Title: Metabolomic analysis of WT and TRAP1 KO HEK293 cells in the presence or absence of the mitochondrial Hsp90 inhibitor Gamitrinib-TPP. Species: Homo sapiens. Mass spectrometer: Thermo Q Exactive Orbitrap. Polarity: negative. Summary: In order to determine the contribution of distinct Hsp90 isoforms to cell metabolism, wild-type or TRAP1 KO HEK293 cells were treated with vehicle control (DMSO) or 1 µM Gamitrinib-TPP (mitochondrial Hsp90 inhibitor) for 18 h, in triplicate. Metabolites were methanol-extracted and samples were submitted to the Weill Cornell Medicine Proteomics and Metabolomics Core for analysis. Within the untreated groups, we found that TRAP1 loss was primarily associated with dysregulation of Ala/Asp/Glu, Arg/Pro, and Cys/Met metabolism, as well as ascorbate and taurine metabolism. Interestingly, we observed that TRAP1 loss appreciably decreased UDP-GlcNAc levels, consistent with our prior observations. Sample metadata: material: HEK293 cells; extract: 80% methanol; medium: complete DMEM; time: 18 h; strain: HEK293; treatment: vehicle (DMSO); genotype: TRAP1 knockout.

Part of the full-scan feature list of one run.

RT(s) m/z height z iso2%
10 141.017 4.4e6 - -
10 166.994 1.1e6 - -
12 89.024 2.1e6 - -
21 127.015 6.9e5 - -
26 141.017 4.5e6 - -
32 89.024 2.0e6 - -
32 127.015 6.7e5 - -
37 141.017 4.7e6 - -
49 141.017 4.9e6 - -
58 89.024 1.9e6 - -
64 141.017 5.1e6 - -
72 89.024 2.0e6 - -
74 141.017 6.3e6 - -
74 232.925 4.8e5 - -
118 166.994 1.1e6 - -
121 417.322 1.1e7 1 4
121 265.148 1.4e6 1 4
121 393.278 8.7e5 1 30
122 403.307 4.2e5 1 -
123 389.291 5.7e6 1 4
125 141.017 6.1e6 - -
125 89.024 2.0e6 - -
125 473.218 1.1e6 1 6
126 283.264 4.2e6 1 2
127 281.249 7.1e5 1 4
129 255.233 7.7e6 1 1
129 253.218 4.3e5 1 11
133 141.017 6.3e6 - -
135 227.202 6.3e5 1 -
137 257.176 1.1e6 1 -
137 233.046 4.9e5 - -
140 199.170 8.2e5 1 -
144 89.024 1.9e6 - -
149 171.139 1.1e6 1 -
156 141.017 6.8e6 - -
156 157.123 1.0e6 1 -
164 156.991 5.0e5 - -
166 150.002 6.2e5 1 4
169 141.017 6.8e6 - -
177 89.024 1.9e6 - -
186 242.176 3.4e5 1 -
188 156.991 4.9e5 - -
190 112.986 3.2e7 1 1
190 129.056 9.2e6 1 -
190 141.017 7.3e6 - -
190 194.989 4.0e5 - -
192 197.963 3.6e5 - -
200 141.017 7.1e6 - -
205 89.024 1.9e6 - -
217 89.024 1.8e6 - -
248 141.017 6.9e6 - -
254 89.024 1.9e6 - -
264 353.049 3.0e6 1 4
264 168.067 2.4e6 1 -
266 141.017 6.9e6 - -
268 89.024 1.9e6 - -
270 98.025 7.3e5 - -
273 115.040 2.3e6 - -
293 111.020 8.0e5 1 -
304 141.017 7.2e6 - -
309 89.025 1.8e6 - -
321 89.025 1.8e6 - -
323 190.054 1.1e6 1 5
342 156.991 5.0e5 - -
343 89.024 1.8e6 - -
359 112.052 5.7e5 1 -
367 156.991 5.2e5 - -
373 85.030 9.2e5 1 -
374 141.017 9.1e6 - -
376 89.025 1.8e6 - -
379 89.024 1.9e6 - -
382 156.991 5.2e5 - -
395 156.991 5.1e5 - -
401 89.025 1.8e6 - -
404 156.991 5.3e5 - -
405 192.034 1.9e6 1 4
416 156.991 5.3e5 - -
417 87.009 1.6e6 - -
420 164.072 2.3e7 1 -
421 130.087 4.5e5 - -
422 246.075 1.3e6 1 -
422 147.045 3.7e5 1 -
425 92.025 6.3e5 - -
428 89.024 2.0e6 - -
428 156.991 5.7e5 - -
430 132.012 6.9e5 1 5
433 127.015 7.5e5 - -
435 156.991 5.4e5 - -
436 130.087 3.9e7 1 -
438 89.024 2.1e6 - -
439 92.025 6.8e5 - -
439 97.041 6.4e5 - -
439 281.099 5.9e5 1 -
441 218.103 1.3e7 1 1
442 131.091 1.4e6 - -
442 101.024 6.4e5 - -
442 300.107 5.9e5 1 -
449 89.024 2.0e6 - -
449 88.004 1.0e6 - -
450 92.975 4.8e5 - -
451 130.087 2.4e7 - -
458 130.087 3.4e7 1 -
458 212.090 1.5e6 1 -
458 166.018 1.1e6 - -
459 97.041 6.1e5 - -
461 181.051 4.6e5 1 -
468 127.001 7.2e5 - -
468 156.991 5.7e5 - -
472 89.024 3.0e6 - -
473 172.958 1.2e6 - -
478 203.083 2.5e6 1 -
478 160.062 8.1e5 1 -
481 230.047 8.9e5 - -
481 292.140 3.6e5 1 -
482 148.044 6.3e6 1 5
482 243.062 8.9e5 1 -
484 127.015 8.1e5 - -
485 90.028 2.3e6 - -
486 89.022 6.4e5 - -
487 187.042 7.9e6 1 1
487 186.046 2.0e6 1 23
487 288.986 6.1e5 - -
487 114.020 5.7e5 - -
489 90.028 3.0e6 1 -
489 201.038 1.1e6 1 -
489 89.027 6.4e5 1 96
489 89.022 6.3e5 - -
490 171.028 1.9e6 1 2
490 101.024 6.6e5 - -
491 89.024 8.5e7 1 1
494 92.975 5.1e5 - -
498 156.991 5.4e5 - -
502 146.966 1.9e6 - -
502 143.991 5.3e5 - -
503 141.017 1.1e7 - -
503 156.991 5.6e5 - -
505 172.958 1.2e6 - -
505 223.020 5.1e5 - -
508 156.991 5.7e5 - -
510 198.075 6.0e5 1 -
514 127.015 7.8e5 - -
515 116.072 1.4e7 1 -
515 151.061 4.1e5 - -
516 213.013 9.8e5 1 -
516 151.026 9.2e5 - -
516 128.030 3.6e5 - -
517 292.042 4.1e5 - -
519 114.056 6.4e6 1 -
519 129.039 4.3e6 - -
519 117.075 8.5e5 - -
520 257.078 1.0e6 1 -
520 127.015 8.2e5 1 -
521 128.035 8.2e7 1 1
521 129.039 4.8e6 1 1
521 279.060 3.3e6 1 1
521 210.038 1.9e6 - -
521 430.084 4.5e5 1 -
521 361.063 4.3e5 1 -
524 155.010 8.4e5 1 -
524 128.039 4.4e5 1 25
525 111.020 5.4e5 1 -
526 89.024 7.3e6 - -
526 150.017 3.6e5 - -
527 302.001 7.0e5 - -
527 92.975 5.7e5 - -
533 308.099 4.9e5 1 21
537 172.958 1.7e6 - -
544 217.003 1.1e6 1 -
545 201.026 6.2e5 1 15
545 228.049 4.2e5 1 -
547 326.109 1.2e6 1 2
547 220.119 5.3e5 1 -
548 146.046 1.7e7 1 1
548 179.056 1.8e6 1 2
548 116.035 7.2e5 1 -
548 242.052 5.5e5 1 -
549 215.033 3.0e6 1 33
549 114.020 6.2e5 - -
550 180.067 8.4e6 - -
550 262.070 8.9e5 1 -
550 129.056 4.9e5 - -
550 360.130 3.6e5 1 -
552 127.015 8.6e5 - -
557 127.001 7.7e5 - -
561 157.037 1.0e6 1 -
563 89.025 4.4e6 - -
567 157.025 3.6e5 1 -
570 181.072 5.9e6 1 1
570 217.048 1.6e6 1 33
572 172.958 3.2e6 - -
572 208.935 7.1e5 - -
572 232.979 6.7e5 - -
572 173.957 3.4e5 1 -
572 238.093 3.3e5 1 -
579 97.041 5.7e5 - -
580 161.046 1.0e6 - -
583 156.991 6.0e5 - -
586 142.020 5.7e5 - -
587 114.020 6.0e5 - -
590 89.024 9.3e6 - -
